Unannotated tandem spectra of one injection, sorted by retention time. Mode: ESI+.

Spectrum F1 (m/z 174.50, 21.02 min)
|mz|relative abundance|
|---:|---:|
|73.0636|0.180|
|77.0382|0.153|
|135.0435|0.168|
|135.1003|0.224|
|149.0194|0.446|
|152.1405|0.140|
|158.0930|0.166|
|158.1521|1.000|
|159.1536|0.163|
|170.0989|0.181|

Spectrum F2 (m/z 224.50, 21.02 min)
|mz|relative abundance|
|---:|---:|
|149.0253|1.000|
|159.0657|0.234|
|177.0556|0.167|
|205.1581|0.705|
|206.1622|0.166|
|207.1731|0.241|
|214.0924|0.173|
|217.1056|0.216|
|219.1749|0.222|
|220.1845|0.275|

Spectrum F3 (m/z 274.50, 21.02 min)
|mz|relative abundance|
|---:|---:|
|57.0701|0.045|
|81.0701|0.026|
|95.0858|0.030|
|121.0286|0.035|
|149.0237|1.000|
|150.0269|0.147|
|205.0857|0.066|
|256.3008|0.044|
|263.2398|0.023|
|270.2780|0.035|

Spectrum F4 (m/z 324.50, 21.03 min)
|mz|relative abundance|
|---:|---:|
|112.8923|0.462|
|147.0800|0.545|
|151.0980|0.646|
|249.1861|0.495|
|253.2183|0.537|
|263.2368|0.535|
|304.2952|1.000|
|305.1284|0.445|
|311.2379|0.531|
|319.2762|0.695|

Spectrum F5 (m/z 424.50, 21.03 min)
|mz|relative abundance|
|---:|---:|
|357.2761|0.391|
|375.2962|0.375|
|387.3185|0.491|
|401.3032|0.323|
|403.3235|0.312|
|405.3334|0.456|
|413.3069|1.000|
|414.3069|0.364|
|415.2878|0.658|
|421.3420|0.399|

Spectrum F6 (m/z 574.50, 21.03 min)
|mz|relative abundance|
|---:|---:|
|309.2806|0.787|
|550.6312|0.931|
|551.3654|0.513|
|551.6307|0.512|
|555.3531|0.415|
|557.3729|1.000|
|559.3949|0.687|
|559.4742|0.467|
|562.4280|0.449|
|571.3403|0.520|

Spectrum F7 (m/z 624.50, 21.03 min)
|mz|relative abundance|
|---:|---:|
|309.2780|1.000|
|604.3800|0.532|
|605.3874|0.404|
|610.1886|0.577|
|611.3224|0.438|
|613.3272|0.412|
|614.4835|0.903|
|615.4628|0.630|
|617.4542|0.359|
|619.4511|0.806|

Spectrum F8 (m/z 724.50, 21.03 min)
|mz|relative abundance|
|---:|---:|
|184.0739|0.949|
|185.0765|0.113|
|309.2819|0.132|
|680.4453|0.164|
|682.4600|0.083|
|701.5631|1.000|
|702.5607|0.705|
|703.5712|0.560|
|704.5772|0.257|
|716.4822|0.099|

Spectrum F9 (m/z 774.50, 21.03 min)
|mz|relative abundance|
|---:|---:|
|184.0727|1.000|
|309.2789|0.953|
|756.5542|0.804|
|757.5552|0.442|
|760.5093|0.666|
|761.0136|0.642|
|761.5098|0.357|
|767.4901|0.556|
|768.4877|0.403|
|774.5068|0.450|

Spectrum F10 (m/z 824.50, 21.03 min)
|mz|relative abundance|
|---:|---:|
|184.0730|0.313|
|309.2788|0.437|
|804.5364|0.462|
|805.0372|0.325|
|805.5415|0.231|
|806.5715|1.000|
|807.5762|0.547|
|808.5741|0.226|
|818.5344|0.190|
|820.5264|0.262|

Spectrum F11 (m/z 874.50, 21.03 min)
|mz|relative abundance|
|---:|---:|
|309.2785|0.548|
|603.5270|0.193|
|855.5508|0.201|
|862.5608|0.221|
|868.5839|0.198|
|869.4960|0.470|
|869.9901|0.324|
|870.5756|1.000|
|871.0764|0.750|
|871.5739|0.582|

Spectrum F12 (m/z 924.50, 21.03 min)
|mz|relative abundance|
|---:|---:|
|309.2835|0.306|
|627.5326|0.462|
|903.5438|0.292|
|905.5176|0.333|
|913.5098|1.000|
|914.0139|0.648|
|914.5247|0.361|
|914.6005|0.868|
|915.0952|0.750|
|915.5958|0.542|

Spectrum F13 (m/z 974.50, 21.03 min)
|mz|relative abundance|
|---:|---:|
|957.5406|0.679|
|958.0490|0.549|
|958.5686|0.259|
|958.6304|0.496|
|959.0490|0.269|
|959.6274|0.314|
|964.7241|1.000|
|965.7286|0.476|
|966.7443|0.251|
|968.5615|0.262|

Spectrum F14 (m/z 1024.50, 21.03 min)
|mz|relative abundance|
|---:|---:|
|739.5233|0.695|
|1001.5886|1.000|
|1002.0726|0.843|
|1002.6421|0.651|
|1004.6564|0.622|
|1006.7141|0.509|
|1006.9825|0.667|
|1007.6762|0.843|
|1017.6091|0.575|
|1022.6530|0.580|

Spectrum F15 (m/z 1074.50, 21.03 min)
|mz|relative abundance|
|---:|---:|
|615.3232|0.453|
|739.5288|0.624|
|1051.6195|0.390|
|1057.6643|1.000|
|1058.6058|0.406|
|1060.6655|0.378|
|1061.6295|0.542|
|1065.6517|0.395|
|1067.6552|0.504|
|1067.7069|0.406|

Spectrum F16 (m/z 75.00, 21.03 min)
|mz|relative abundance|
|---:|---:|
|51.0231|0.035|
|53.0016|0.166|
|53.0375|0.036|
|56.0482|0.038|
|58.8708|0.044|
|59.0493|1.000|
|60.0528|0.067|
|61.0279|0.049|
|65.0366|0.035|
|69.0447|0.092|

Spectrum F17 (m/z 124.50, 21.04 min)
|mz|relative abundance|
|---:|---:|
|58.0655|0.485|
|59.0487|1.000|
|59.0706|0.228|
|65.0385|0.438|
|73.0644|0.498|
|108.0800|0.253|
|114.0901|0.260|
|118.0848|0.985|
|121.0292|0.451|
|122.0954|0.318|

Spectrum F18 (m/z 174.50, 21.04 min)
|mz|relative abundance|
|---:|---:|
|57.0698|0.152|
|73.0668|0.159|
|102.0916|0.146|
|135.0460|0.165|
|135.1087|0.217|
|149.0236|0.571|
|158.0967|0.137|
|158.1543|1.000|
|162.1033|0.144|
|163.0421|0.134|

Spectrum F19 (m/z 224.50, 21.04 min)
|mz|relative abundance|
|---:|---:|
|81.0700|0.177|
|129.0695|0.165|
|133.1042|0.162|
|149.0242|1.000|
|159.0663|0.214|
|205.1599|0.849|
|206.1647|0.175|
|207.1667|0.171|
|217.1044|0.238|
|220.1846|0.357|

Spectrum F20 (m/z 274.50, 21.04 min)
|mz|relative abundance|
|---:|---:|
|57.0693|0.033|
|81.0687|0.029|
|121.0271|0.040|
|149.0234|1.000|
|150.0263|0.133|
|201.0467|0.026|
|205.0841|0.072|
|256.2965|0.042|
|263.2380|0.030|
|270.2771|0.041|

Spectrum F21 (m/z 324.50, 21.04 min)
|mz|relative abundance|
|---:|---:|
|111.1175|0.540|
|139.0022|0.622|
|147.0800|0.525|
|151.0980|0.842|
|157.0127|0.549|
|263.2351|0.569|
|304.2989|1.000|
|305.1254|0.656|
|307.2443|0.559|
|319.2857|0.639|

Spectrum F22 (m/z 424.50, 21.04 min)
|mz|relative abundance|
|---:|---:|
|357.2790|0.561|
|375.2902|0.391|
|387.3191|0.488|
|403.3256|0.388|
|405.3302|0.583|
|413.2238|0.540|
|413.3068|1.000|
|414.3049|0.475|
|415.2885|0.771|
|421.3421|0.361|

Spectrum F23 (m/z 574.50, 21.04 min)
|mz|relative abundance|
|---:|---:|
|309.2777|0.817|
|550.6287|0.910|
|551.3548|0.600|
|551.6318|0.553|
|557.3688|1.000|
|559.3945|0.687|
|559.4727|0.517|
|562.4279|0.560|
|569.3047|0.658|
|571.3362|0.560|

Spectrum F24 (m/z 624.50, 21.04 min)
|mz|relative abundance|
|---:|---:|
|309.2804|1.000|
|603.4177|0.416|
|605.4043|0.517|
|610.1876|0.517|
|611.3359|0.489|
|613.3320|0.489|
|614.4832|0.855|
|615.4684|0.610|
|617.4575|0.439|
|619.4824|0.513|

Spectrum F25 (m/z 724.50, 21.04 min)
|mz|relative abundance|
|---:|---:|
|184.0733|0.894|
|185.0762|0.103|
|309.2800|0.119|
|680.4424|0.116|
|701.5594|1.000|
|702.5599|0.705|
|703.5699|0.490|
|704.5778|0.222|
|705.5746|0.070|
|716.4799|0.093|

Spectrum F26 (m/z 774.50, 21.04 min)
|mz|relative abundance|
|---:|---:|
|184.0719|1.000|
|309.2781|0.948|
|751.9899|0.348|
|756.5497|0.730|
|757.5541|0.457|
|760.5108|0.763|
|761.0076|0.562|
|761.5121|0.398|
|767.4977|0.487|
|774.5082|0.363|

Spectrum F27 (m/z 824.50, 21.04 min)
|mz|relative abundance|
|---:|---:|
|184.0729|0.286|
|309.2792|0.404|
|804.5381|0.435|
|805.0361|0.303|
|805.5358|0.193|
|806.5715|1.000|
|807.5731|0.509|
|808.5786|0.183|
|818.5349|0.153|
|820.5249|0.177|

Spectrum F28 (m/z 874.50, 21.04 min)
|mz|relative abundance|
|---:|---:|
|309.2809|0.494|
|603.5349|0.177|
|862.0568|0.187|
|862.5693|0.243|
|868.5588|0.194|
|869.4908|0.404|
|869.9881|0.366|
|870.5700|1.000|
|871.0709|0.753|
|871.5701|0.541|

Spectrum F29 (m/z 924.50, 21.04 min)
|mz|relative abundance|
|---:|---:|
|309.2770|0.378|
|627.5408|0.473|
|901.5336|0.365|
|904.5800|0.329|
|912.5995|0.350|
|913.5151|0.946|
|914.0177|0.785|
|914.5854|1.000|
|915.1034|0.946|
|915.5864|0.513|

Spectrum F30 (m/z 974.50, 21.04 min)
|mz|relative abundance|
|---:|---:|
|954.6094|0.576|
|957.5449|1.000|
|958.0386|0.941|
|958.5810|0.578|
|958.6406|0.470|
|959.1214|0.748|
|959.6034|0.696|
|963.5977|0.537|
|964.7307|0.879|
|965.7191|0.719|

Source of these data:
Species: Homo sapiens
Acquired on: TripleTOF 5600+
Material: serum
Clinical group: NASH with hepatocellular carcinoma
Method: SWATH positive mode
Title: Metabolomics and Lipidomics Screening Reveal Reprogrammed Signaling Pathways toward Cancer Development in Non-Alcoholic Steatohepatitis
